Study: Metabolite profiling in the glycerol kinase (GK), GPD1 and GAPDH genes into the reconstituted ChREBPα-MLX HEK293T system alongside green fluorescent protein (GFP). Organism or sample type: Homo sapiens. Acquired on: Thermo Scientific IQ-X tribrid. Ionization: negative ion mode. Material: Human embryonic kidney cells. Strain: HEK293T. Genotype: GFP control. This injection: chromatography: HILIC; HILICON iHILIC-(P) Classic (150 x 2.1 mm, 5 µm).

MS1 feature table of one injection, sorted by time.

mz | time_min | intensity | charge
204.913 | 16.21 | 1.8e5 | -
162.960 | 16.21 | 1.5e5 | -
166.957 | 16.21 | 1.1e5 | -
188.939 | 16.21 | 9.5e4 | -
244.905 | 16.21 | 9.5e4 | -
228.932 | 16.21 | 9.4e4 | -
310.877 | 16.21 | 4.8e4 | -
85.999 | 16.21 | 4.6e4 | -
178.934 | 16.21 | 3.7e4 | -
96.988 | 16.21 | 1.5e4 | -
124.007 | 16.21 | 1.3e4 | -
140.939 | 16.21 | 1.2e4 | -
98.967 | 16.26 | 6.4e4 | -
95.980 | 16.32 | 5.5e4 | -
124.040 | 16.34 | 3.8e4 | -
118.957 | 16.40 | 3.5e4 | -
120.972 | 16.40 | 2.8e4 | -
119.976 | 16.40 | 2.7e4 | -
166.957 | 16.40 | 2.5e4 | -
162.960 | 16.40 | 2.0e4 | -
112.985 | 16.42 | 1.0e5 | -
164.071 | 16.45 | 2.1e4 | -
123.045 | 16.48 | 2.3e4 | -
73.029 | 16.48 | 1.6e4 | -
127.051 | 16.51 | 2.7e4 | -
134.047 | 16.56 | 1.4e5 | -
89.028 | 16.56 | 1.4e4 | -
126.031 | 16.59 | 5.1e4 | -
96.009 | 16.61 | 5.2e4 | 1
134.865 | 16.61 | 1.7e4 | -
132.868 | 16.64 | 2.3e4 | -
123.056 | 16.64 | 1.5e4 | -
88.040 | 16.67 | 1.9e5 | -
265.148 | 16.67 | 6.8e4 | -
93.034 | 16.67 | 3.1e4 | -
126.056 | 16.67 | 1.3e4 | -
91.028 | 16.70 | 1.8e4 | -
117.019 | 16.72 | 2.4e4 | -
112.999 | 16.72 | 1.3e4 | -
119.976 | 16.78 | 2.7e4 | -
90.028 | 16.81 | 8.2e4 | -
101.024 | 16.81 | 7.8e4 | -
78.959 | 16.81 | 2.1e4 | -
96.977 | 16.86 | 3.8e4 | -
90.028 | 16.89 | 7.8e4 | -
255.233 | 16.94 | 3.7e4 | -
101.024 | 16.97 | 7.8e4 | -
179.056 | 17.00 | 1.2e5 | -
161.045 | 17.00 | 3.5e4 | -
178.843 | 17.00 | 2.7e4 | -
89.027 | 17.02 | 2.7e4 | -
181.071 | 17.02 | 1.6e4 | -
146.966 | 17.02 | 1.3e4 | -
102.019 | 17.05 | 4.9e4 | -
134.047 | 17.08 | 1.4e5 | -
87.009 | 17.08 | 6.7e4 | -
126.031 | 17.08 | 5.3e4 | -
91.022 | 17.08 | 2.7e4 | -
327.181 | 17.08 | 1.3e4 | -
118.051 | 17.10 | 1.3e5 | 1
101.024 | 17.10 | 8.0e4 | -
126.905 | 17.10 | 5.1e4 | -
129.056 | 17.10 | 2.3e4 | -
74.025 | 17.13 | 1.4e5 | -
98.967 | 17.13 | 6.4e4 | -
100.040 | 17.13 | 2.9e4 | -
71.014 | 17.13 | 1.7e4 | -
95.025 | 17.16 | 2.0e4 | -
197.097 | 17.16 | 1.4e4 | -
157.062 | 17.19 | 3.8e4 | -
212.075 | 17.19 | 2.5e4 | -
131.035 | 17.19 | 1.5e4 | -
171.139 | 17.19 | 1.3e4 | -
96.985 | 17.19 | 1.2e4 | -
128.035 | 17.21 | 2.0e5 | -
98.967 | 17.24 | 6.2e4 | -
97.041 | 17.24 | 1.8e4 | -
113.036 | 17.24 | 1.8e4 | -
80.965 | 17.29 | 8.0e4 | -
140.996 | 17.32 | 3.2e4 | -
112.985 | 17.35 | 1.1e5 | -
89.026 | 17.35 | 5.8e4 | -
126.031 | 17.35 | 5.6e4 | -
148.040 | 17.35 | 2.0e4 | -
74.994 | 17.43 | 2.3e4 | -
178.840 | 17.43 | 1.5e4 | -
194.906 | 17.46 | 4.9e4 | -
116.928 | 17.46 | 4.5e4 | -
176.843 | 17.48 | 4.0e4 | -
91.040 | 17.51 | 2.7e4 | -
111.020 | 17.54 | 4.0e4 | -
99.020 | 17.54 | 1.6e4 | -
109.041 | 17.57 | 2.0e4 | -
75.009 | 17.59 | 3.3e4 | -
110.025 | 17.59 | 2.1e4 | -
101.061 | 17.62 | 2.2e4 | -
172.970 | 17.65 | 1.9e4 | -
119.976 | 17.67 | 4.8e4 | -
112.040 | 17.67 | 2.9e4 | -
94.030 | 17.67 | 2.2e4 | -
